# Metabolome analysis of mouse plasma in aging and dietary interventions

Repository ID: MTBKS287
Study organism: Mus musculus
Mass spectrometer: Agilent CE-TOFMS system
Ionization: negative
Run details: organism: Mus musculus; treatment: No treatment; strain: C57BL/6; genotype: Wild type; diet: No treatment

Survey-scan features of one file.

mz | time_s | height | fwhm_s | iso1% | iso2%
59.940 | 49 | 7.3e3 | 5 | - | -
60.401 | 49 | 4.3e3 | 9 | - | -
61.591 | 49 | 1.5e3 | 3 | - | -
60.419 | 50 | 4.4e3 | 9 | - | -
106.025 | 50 | 2.3e3 | 15 | - | -
121.342 | 50 | 2.0e3 | 5 | - | -
61.609 | 50 | 1.5e3 | 3 | - | -
92.705 | 51 | 1.3e3 | 5 | - | -
61.664 | 51 | 1.6e3 | 11 | - | -
60.437 | 52 | 4.2e3 | 6 | - | -
121.688 | 53 | 1.5e3 | 7 | - | -
60.844 | 53 | 2.8e3 | 6 | - | -
118.488 | 53 | 1.9e3 | 7 | - | -
118.963 | 55 | 1.7e3 | 7 | - | -
120.401 | 55 | 4.3e3 | 4 | - | -
58.767 | 55 | 4.0e3 | 7 | - | -
61.313 | 55 | 2.2e3 | 7 | - | -
60.184 | 56 | 6.7e3 | 19 | - | -
92.162 | 56 | 5.7e3 | 7 | - | -
121.341 | 58 | 1.9e3 | 4 | - | -
118.520 | 58 | 1.8e3 | 8 | - | -
682.029 | 59 | 1.4e3 | 5 | - | -
60.148 | 60 | 7.1e3 | 4 | - | -
58.873 | 60 | 4.1e3 | 9 | - | -
60.482 | 60 | 3.9e3 | 7 | - | -
118.704 | 60 | 1.8e3 | 4 | - | -
61.719 | 60 | 1.4e3 | 5 | - | -
89.024 | 61 | 1.4e3 | 5 | - | -
92.291 | 62 | 3.6e3 | 14 | - | -
58.909 | 63 | 3.9e3 | 6 | - | -
61.094 | 63 | 3.1e3 | 9 | - | -
61.126 | 63 | 2.6e3 | 7 | - | -
61.847 | 63 | 1.4e3 | 7 | - | -
682.020 | 64 | 1.5e3 | 7 | - | -
92.268 | 65 | 3.7e3 | 7 | - | -
118.349 | 65 | 1.9e3 | 4 | - | -
123.989 | 66 | 2.4e3 | 14 | - | -
118.097 | 66 | 1.9e3 | 5 | - | -
118.052 | 66 | 1.7e3 | 4 | - | -
60.563 | 67 | 3.7e3 | 5 | - | -
60.166 | 68 | 6.9e3 | 22 | - | -
60.297 | 68 | 5.2e3 | 6 | - | -
60.464 | 68 | 4.1e3 | 9 | - | -
106.021 | 68 | 2.2e3 | 7 | - | -
118.324 | 68 | 2.0e3 | 6 | - | -
121.405 | 68 | 1.9e3 | 6 | - | -
118.927 | 68 | 1.7e3 | 7 | - | -
121.182 | 70 | 2.4e3 | 5 | - | -
60.963 | 70 | 2.3e3 | 7 | - | -
120.408 | 70 | 4.3e3 | 6 | - | -
118.691 | 71 | 1.7e3 | 10 | - | -
124.039 | 72 | 3.6e3 | 20 | - | -
61.454 | 72 | 1.7e3 | 5 | - | -
62.029 | 74 | 2.6e3 | 7 | - | -
60.894 | 74 | 2.6e3 | 5 | - | -
92.514 | 74 | 2.0e3 | 7 | - | -
61.695 | 75 | 1.6e3 | 5 | - | -
106.025 | 76 | 2.0e3 | 18 | - | -
62.066 | 76 | 1.5e3 | 9 | - | -
120.440 | 76 | 4.3e3 | 6 | - | -
61.682 | 76 | 1.6e3 | 5 | - | -
58.937 | 77 | 4.4e3 | 5 | - | -
91.035 | 77 | 2.0e3 | 7 | - | -
120.172 | 78 | 7.2e3 | 6 | - | -
94.016 | 78 | 4.5e3 | 23 | - | -
118.084 | 78 | 2.0e3 | 6 | - | -
60.844 | 78 | 2.8e3 | 8 | - | -
77.022 | 78 | 1.4e3 | 5 | - | -
61.655 | 80 | 1.6e3 | 9 | - | -
59.945 | 81 | 7.8e3 | 5 | - | -
194.988 | 81 | 2.6e3 | 10 | - | -
89.024 | 81 | 1.4e3 | 5 | - | -
60.184 | 82 | 6.8e3 | 22 | - | -
61.281 | 82 | 2.1e3 | 13 | - | -
120.766 | 82 | 2.8e3 | 4 | - | -
61.582 | 82 | 1.6e3 | 4 | - | -
72.995 | 82 | 1.5e3 | 91 | - | -
58.624 | 83 | 3.6e3 | 5 | - | -
58.589 | 84 | 3.5e3 | 5 | - | -
121.418 | 84 | 2.0e3 | 6 | - | -
61.892 | 84 | 1.4e3 | 7 | - | -
92.682 | 84 | 1.4e3 | 9 | - | -
62.028 | 85 | 2.6e3 | 7 | - | -
194.983 | 85 | 2.4e3 | 7 | - | -
58.536 | 86 | 2.8e3 | 9 | - | -
60.853 | 86 | 2.7e3 | 5 | - | -
123.993 | 86 | 2.3e3 | 56 | - | -
118.009 | 86 | 1.7e3 | 4 | - | -
118.242 | 87 | 1.9e3 | 8 | - | -
61.417 | 87 | 1.9e3 | 5 | - | -
118.824 | 87 | 1.6e3 | 5 | - | -
60.166 | 88 | 6.8e3 | 19 | - | -
120.772 | 88 | 3.0e3 | 4 | - | -
121.663 | 88 | 1.6e3 | 3 | - | -
92.291 | 89 | 3.6e3 | 17 | - | -
92.688 | 89 | 1.4e3 | 5 | - | -
60.446 | 90 | 4.1e3 | 5 | - | -
91.035 | 90 | 1.9e3 | 15 | - | -
94.995 | 90 | 1.4e3 | 7 | - | -
120.459 | 90 | 3.9e3 | 7 | - | -
60.591 | 90 | 3.5e3 | 6 | - | -
106.025 | 90 | 2.1e3 | 4 | - | -
61.801 | 91 | 1.4e3 | 5 | - | -
124.036 | 92 | 3.3e3 | 7 | - | -
120.676 | 92 | 3.1e3 | 7 | - | -
60.428 | 93 | 4.4e3 | 9 | - | -
121.265 | 93 | 2.1e3 | 7 | - | -
121.598 | 94 | 1.7e3 | 7 | - | -
121.964 | 94 | 1.4e3 | 4 | - | -
58.954 | 94 | 4.4e3 | 8 | - | -
121.233 | 94 | 2.1e3 | 4 | - | -
118.451 | 94 | 1.8e3 | 6 | - | -
61.408 | 94 | 1.8e3 | 6 | - | -
60.143 | 95 | 7.0e3 | 9 | - | -
60.826 | 95 | 2.6e3 | 5 | - | -
60.355 | 96 | 4.8e3 | 7 | - | -
60.844 | 96 | 2.8e3 | 5 | - | -
60.926 | 96 | 2.5e3 | 9 | - | -
60.410 | 96 | 4.6e3 | 9 | - | -
121.355 | 96 | 2.0e3 | 11 | - | -
58.865 | 97 | 4.1e3 | 5 | - | -
61.258 | 97 | 2.2e3 | 5 | - | -
61.838 | 97 | 1.4e3 | 5 | - | -
92.699 | 97 | 1.4e3 | 7 | - | -
58.589 | 98 | 3.2e3 | 6 | - | -
61.604 | 98 | 1.6e3 | 6 | - | -
62.066 | 98 | 1.4e3 | 7 | - | -
118.653 | 99 | 1.7e3 | 6 | - | -
121.926 | 99 | 1.4e3 | 7 | - | -
60.166 | 100 | 6.9e3 | 5 | - | -
118.723 | 100 | 1.9e3 | 7 | - | -
194.988 | 101 | 2.6e3 | 11 | - | -
61.906 | 102 | 1.4e3 | 5 | - | -
58.606 | 102 | 3.3e3 | 5 | - | -
120.868 | 103 | 2.6e3 | 10 | - | -
92.218 | 104 | 4.2e3 | 7 | - | -
94.016 | 104 | 4.7e3 | 32 | - | -
121.791 | 104 | 1.5e3 | 9 | - | -
94.995 | 104 | 1.4e3 | 6 | - | -
60.292 | 105 | 5.7e3 | 15 | - | -
118.926 | 105 | 1.8e3 | 11 | - | -
60.464 | 106 | 4.1e3 | 4 | - | -
59.900 | 106 | 8.0e3 | 6 | - | -
61.476 | 106 | 1.7e3 | 6 | - | -
121.855 | 106 | 1.3e3 | 4 | - | -
121.201 | 107 | 2.4e3 | 5 | - | -
120.983 | 108 | 2.3e3 | 5 | - | -
344.976 | 108 | 1.4e3 | 55 | - | -
683.016 | 108 | 1.4e3 | 6 | - | -
58.865 | 108 | 3.9e3 | 5 | - | -
121.310 | 108 | 2.3e3 | 4 | - | -
62.062 | 108 | 1.5e3 | 5 | - | -
121.227 | 109 | 2.1e3 | 5 | - | -
118.122 | 109 | 2.1e3 | 5 | - | -
61.427 | 109 | 1.9e3 | 10 | - | -
60.143 | 110 | 7.4e3 | 9 | - | -
120.172 | 110 | 7.1e3 | 9 | - | -
61.367 | 110 | 2.0e3 | 7 | - | -
121.354 | 110 | 2.0e3 | 9 | - | -
61.910 | 110 | 1.5e3 | 4 | - | -
121.829 | 110 | 1.4e3 | 10 | - | -
60.427 | 110 | 4.6e3 | 4 | - | -
121.264 | 110 | 2.2e3 | 5 | - | -
92.666 | 110 | 1.4e3 | 7 | - | -
118.495 | 111 | 2.0e3 | 4 | - | -
59.931 | 112 | 7.7e3 | 9 | - | -
92.458 | 112 | 2.2e3 | 5 | - | -
61.343 | 112 | 2.1e3 | 11 | - | -
58.882 | 112 | 4.1e3 | 7 | - | -
121.778 | 112 | 1.4e3 | 3 | - | -
134.047 | 113 | 2.4e3 | 7 | - | -
60.261 | 114 | 5.7e3 | 4 | - | -
118.210 | 114 | 2.0e3 | 9 | - | -
118.780 | 114 | 1.6e3 | 4 | - | -
60.495 | 114 | 3.9e3 | 4 | - | -
77.997 | 115 | 4.9e3 | 199 | - | -
62.066 | 115 | 1.5e3 | 4 | - | -
123.988 | 116 | 2.1e3 | 6 | - | -
61.440 | 116 | 1.9e3 | 4 | - | -
118.894 | 116 | 1.7e3 | 5 | - | -
60.935 | 117 | 2.4e3 | 9 | - | -
62.031 | 117 | 2.3e3 | 5 | - | -
60.772 | 118 | 2.9e3 | 5 | - | -
118.406 | 118 | 2.0e3 | 6 | - | -
94.991 | 118 | 1.5e3 | 7 | - | -
60.256 | 118 | 5.6e3 | 5 | - | -
194.988 | 118 | 2.5e3 | 5 | - | -
61.190 | 118 | 2.3e3 | 17 | - | -
121.804 | 118 | 1.4e3 | 5 | - | -
60.166 | 119 | 6.7e3 | 17 | - | -
124.036 | 119 | 3.3e3 | 23 | - | -
77.023 | 119 | 1.5e3 | 9 | - | -
118.958 | 120 | 1.6e3 | 6 | - | -
682.020 | 120 | 1.4e3 | 13 | - | -
121.136 | 121 | 2.7e3 | 5 | - | -
92.336 | 122 | 3.1e3 | 5 | - | -
92.688 | 122 | 1.4e3 | 5 | - | -
60.618 | 122 | 3.4e3 | 4 | - | -
118.147 | 122 | 1.9e3 | 9 | - | -
61.554 | 122 | 1.7e3 | 7 | - | -
682.028 | 122 | 1.4e3 | 15 | - | -
60.333 | 123 | 5.0e3 | 4 | - | -
61.089 | 123 | 3.0e3 | 4 | - | -
294.981 | 123 | 1.9e3 | 68 | - | -
118.425 | 123 | 1.8e3 | 7 | - | -
61.728 | 123 | 1.4e3 | 7 | - | -
92.660 | 123 | 1.4e3 | 10 | - | -
72.994 | 123 | 1.4e3 | 7 | - | -
120.497 | 124 | 3.9e3 | 5 | - | -
122.036 | 124 | 2.7e3 | 7 | - | -
61.227 | 124 | 2.2e3 | 8 | - | -
118.698 | 124 | 1.7e3 | 6 | - | -
194.983 | 124 | 3.2e3 | 9 | - | -
58.891 | 125 | 3.8e3 | 6 | - | -
58.941 | 126 | 4.4e3 | 12 | - | -
124.039 | 126 | 3.8e3 | 9 | - | -
118.539 | 126 | 1.8e3 | 7 | - | -
65.999 | 126 | 1.6e3 | 42 | - | -
61.774 | 126 | 1.5e3 | 5 | - | -
58.673 | 128 | 3.7e3 | 6 | - | -
61.208 | 128 | 2.3e3 | 3 | - | -
118.160 | 128 | 1.9e3 | 7 | - | -
121.605 | 128 | 1.7e3 | 8 | - | -
60.202 | 129 | 6.3e3 | 5 | - | -
92.268 | 129 | 3.8e3 | 9 | - | -
118.223 | 129 | 2.0e3 | 4 | - | -
118.097 | 129 | 1.8e3 | 6 | - | -
92.638 | 129 | 1.5e3 | 5 | - | -
72.997 | 129 | 1.4e3 | 11 | - | -
120.625 | 131 | 3.5e3 | 5 | - | -
60.717 | 131 | 3.1e3 | 7 | - | -
124.036 | 132 | 2.8e3 | 4 | - | -
60.292 | 132 | 5.4e3 | 5 | - | -
60.767 | 132 | 3.0e3 | 7 | - | -
121.572 | 132 | 1.7e3 | 5 | - | -
121.861 | 132 | 1.4e3 | 5 | - | -
123.988 | 133 | 2.1e3 | 8 | - | -
58.464 | 133 | 1.5e3 | 5 | - | -
60.822 | 134 | 2.7e3 | 7 | - | -
118.192 | 134 | 2.0e3 | 5 | - | -
124.039 | 134 | 3.1e3 | 9 | - | -
92.481 | 134 | 2.0e3 | 5 | - | -
682.020 | 134 | 1.6e3 | 7 | - | -
121.727 | 134 | 1.4e3 | 7 | - | -
61.655 | 135 | 1.5e3 | 7 | - | -
118.964 | 136 | 1.6e3 | 6 | - | -
121.675 | 136 | 1.5e3 | 5 | - | -
106.025 | 137 | 2.1e3 | 36 | - | -
61.737 | 137 | 1.5e3 | 5 | - | -
94.995 | 137 | 1.4e3 | 13 | - | -
61.090 | 138 | 3.2e3 | 6 | - | -
58.972 | 138 | 4.1e3 | 8 | - | -
61.235 | 138 | 2.2e3 | 6 | - | -
59.895 | 139 | 8.3e3 | 5 | - | -
61.673 | 139 | 1.5e3 | 8 | - | -
121.650 | 139 | 1.5e3 | 3 | - | -
60.369 | 140 | 4.7e3 | 5 | - | -
92.246 | 140 | 3.7e3 | 4 | - | -
61.176 | 140 | 2.4e3 | 7 | - | -
92.224 | 140 | 4.4e3 | 5 | - | -
121.624 | 141 | 1.5e3 | 3 | - | -
92.313 | 142 | 3.2e3 | 11 | - | -
61.536 | 142 | 1.8e3 | 7 | - | -
61.577 | 142 | 1.6e3 | 5 | - | -
92.716 | 142 | 1.3e3 | 4 | - | -
123.993 | 144 | 2.2e3 | 16 | - | -
92.459 | 144 | 2.1e3 | 7 | - | -
61.554 | 144 | 1.7e3 | 7 | - | -
92.637 | 144 | 1.6e3 | 6 | - | -
344.983 | 144 | 1.3e3 | 7 | - | -
60.211 | 144 | 6.1e3 | 5 | - | -
61.632 | 144 | 1.6e3 | 7 | - | -
121.540 | 145 | 1.6e3 | 11 | - | -
134.047 | 146 | 2.5e3 | 5 | - | -
61.481 | 146 | 1.7e3 | 5 | - | -
60.849 | 146 | 2.7e3 | 5 | - | -
118.008 | 146 | 1.8e3 | 4 | - | -
61.600 | 146 | 1.6e3 | 5 | - | -
122.130 | 146 | 1.3e3 | 8 | - | -
60.958 | 147 | 2.6e3 | 5 | - | -
118.932 | 147 | 1.7e3 | 4 | - | -
73.030 | 147 | 1.4e3 | 232 | - | -
118.362 | 148 | 1.9e3 | 5 | - | -
118.274 | 148 | 1.9e3 | 5 | - | -
92.291 | 148 | 3.6e3 | 5 | - | -
60.636 | 148 | 3.4e3 | 8 | - | -
118.235 | 148 | 2.0e3 | 9 | - | -
61.094 | 149 | 2.9e3 | 5 | - | -
61.618 | 149 | 1.7e3 | 6 | - | -
92.604 | 149 | 1.5e3 | 6 | - | -
60.554 | 150 | 3.5e3 | 5 | - | -
118.964 | 150 | 1.6e3 | 7 | - | -
92.363 | 150 | 3.0e3 | 7 | - | -
61.395 | 150 | 1.9e3 | 7 | - | -
72.994 | 150 | 1.5e3 | 33 | - | -
89.024 | 150 | 1.4e3 | 8 | - | -
58.971 | 152 | 4.5e3 | 13 | - | -
92.537 | 152 | 1.8e3 | 6 | - | -
61.874 | 152 | 1.4e3 | 13 | - | -
124.035 | 152 | 3.2e3 | 21 | - | -
121.239 | 152 | 2.2e3 | 5 | - | -
682.028 | 152 | 1.6e3 | 49 | - | -
344.976 | 152 | 1.4e3 | 9 | - | -
92.190 | 153 | 5.0e3 | 4 | - | -
123.989 | 153 | 2.2e3 | 9 | - | -
121.778 | 153 | 1.4e3 | 6 | - | -
60.184 | 154 | 6.5e3 | 10 | - | -
120.676 | 154 | 3.2e3 | 5 | - | -
61.226 | 154 | 2.3e3 | 7 | - | -
121.727 | 154 | 1.5e3 | 7 | - | -
120.172 | 155 | 6.9e3 | 5 | - | -
58.677 | 156 | 4.2e3 | 7 | - | -
94.016 | 156 | 4.8e3 | 120 | - | -
120.638 | 156 | 3.2e3 | 6 | - | -
61.445 | 156 | 1.9e3 | 7 | - | -
118.932 | 156 | 1.8e3 | 7 | - | -
121.624 | 156 | 1.6e3 | 6 | - | -
60.690 | 157 | 3.3e3 | 10 | - | -
60.840 | 157 | 2.6e3 | 5 | - | -
60.500 | 158 | 4.1e3 | 5 | - | -
120.472 | 158 | 3.8e3 | 4 | - | -
77.023 | 158 | 1.4e3 | 13 | - | -
60.781 | 158 | 2.8e3 | 6 | - | -
59.949 | 159 | 7.3e3 | 7 | - | -
92.425 | 160 | 2.5e3 | 9 | - | -
294.981 | 160 | 1.8e3 | 3 | - | -
123.993 | 160 | 1.9e3 | 20 | - | -
120.446 | 161 | 4.0e3 | 11 | - | -
92.313 | 161 | 3.4e3 | 6 | - | -
121.239 | 161 | 2.3e3 | 3 | - | -
121.278 | 161 | 2.1e3 | 7 | - | -
61.354 | 161 | 2.0e3 | 9 | - | -
61.472 | 161 | 1.9e3 | 9 | - | -
60.166 | 162 | 6.8e3 | 15 | - | -
61.240 | 162 | 2.2e3 | 5 | - | -
106.021 | 162 | 2.2e3 | 7 | - | -
92.374 | 163 | 2.9e3 | 8 | - | -
61.595 | 163 | 1.7e3 | 5 | - | -
92.688 | 164 | 1.4e3 | 6 | - | -
106.024 | 166 | 2.3e3 | 66 | - | -
61.719 | 166 | 1.7e3 | 7 | - | -
61.755 | 166 | 1.5e3 | 7 | - | -
60.279 | 166 | 5.4e3 | 5 | - | -
118.444 | 166 | 1.8e3 | 7 | - | -
66.002 | 166 | 1.3e3 | 18 | - | -
92.246 | 167 | 4.3e3 | 5 | - | -
120.676 | 168 | 3.1e3 | 8 | - | -
94.996 | 168 | 1.5e3 | 4 | - | -
60.419 | 168 | 4.4e3 | 6 | - | -
119.987 | 169 | 6.3e3 | 5 | - | -
60.799 | 169 | 2.9e3 | 5 | - | -
92.402 | 169 | 2.5e3 | 5 | - | -
60.754 | 170 | 3.1e3 | 4 | - | -
121.457 | 170 | 1.8e3 | 5 | - | -
61.504 | 170 | 1.7e3 | 5 | - | -
118.830 | 170 | 1.6e3 | 5 | - | -
124.035 | 170 | 3.0e3 | 11 | - | -
61.281 | 170 | 2.2e3 | 7 | - | -
61.335 | 170 | 1.9e3 | 5 | - | -
58.824 | 171 | 4.2e3 | 8 | - | -
58.887 | 171 | 4.1e3 | 7 | - | -
58.914 | 171 | 4.0e3 | 5 | - | -
60.636 | 171 | 3.5e3 | 5 | - | -
118.755 | 171 | 1.7e3 | 7 | - | -
92.313 | 173 | 3.6e3 | 9 | - | -
61.481 | 173 | 1.7e3 | 7 | - | -
120.958 | 174 | 2.4e3 | 6 | - | -
62.027 | 174 | 2.3e3 | 6 | - | -
58.606 | 175 | 3.4e3 | 6 | - | -
60.604 | 175 | 3.4e3 | 5 | - | -
118.337 | 175 | 1.9e3 | 7 | - | -
121.765 | 175 | 1.5e3 | 5 | - | -
61.190 | 176 | 2.3e3 | 5 | - | -
61.691 | 176 | 1.5e3 | 9 | - | -
60.184 | 176 | 6.7e3 | 14 | - | -
121.444 | 176 | 1.8e3 | 7 | - | -
118.932 | 177 | 1.9e3 | 4 | - | -
121.527 | 177 | 1.8e3 | 5 | - | -
118.767 | 177 | 1.7e3 | 7 | - | -
61.094 | 178 | 3.0e3 | 5 | - | -
118.147 | 178 | 2.0e3 | 8 | - | -
118.116 | 178 | 1.9e3 | 4 | - | -
122.036 | 178 | 2.5e3 | 5 | - | -
134.043 | 179 | 2.7e3 | 27 | - | -
61.454 | 179 | 1.9e3 | 4 | - | -
89.027 | 179 | 1.4e3 | 10 | - | -
59.913 | 180 | 8.1e3 | 7 | - | -
120.280 | 180 | 5.1e3 | 9 | - | -
61.436 | 182 | 1.8e3 | 9 | - | -
61.572 | 182 | 1.6e3 | 5 | - | -
61.208 | 182 | 2.4e3 | 9 | - | -
60.604 | 183 | 3.4e3 | 5 | - | -
121.342 | 183 | 2.1e3 | 5 | - | -
62.085 | 183 | 1.3e3 | 6 | - | -
120.638 | 184 | 3.1e3 | 5 | - | -
60.944 | 184 | 2.5e3 | 8 | - | -
118.926 | 184 | 1.8e3 | 5 | - | -
86.002 | 184 | 1.7e3 | 214 | - | -
118.869 | 184 | 1.6e3 | 9 | - | -
58.967 | 185 | 4.3e3 | 7 | - | -
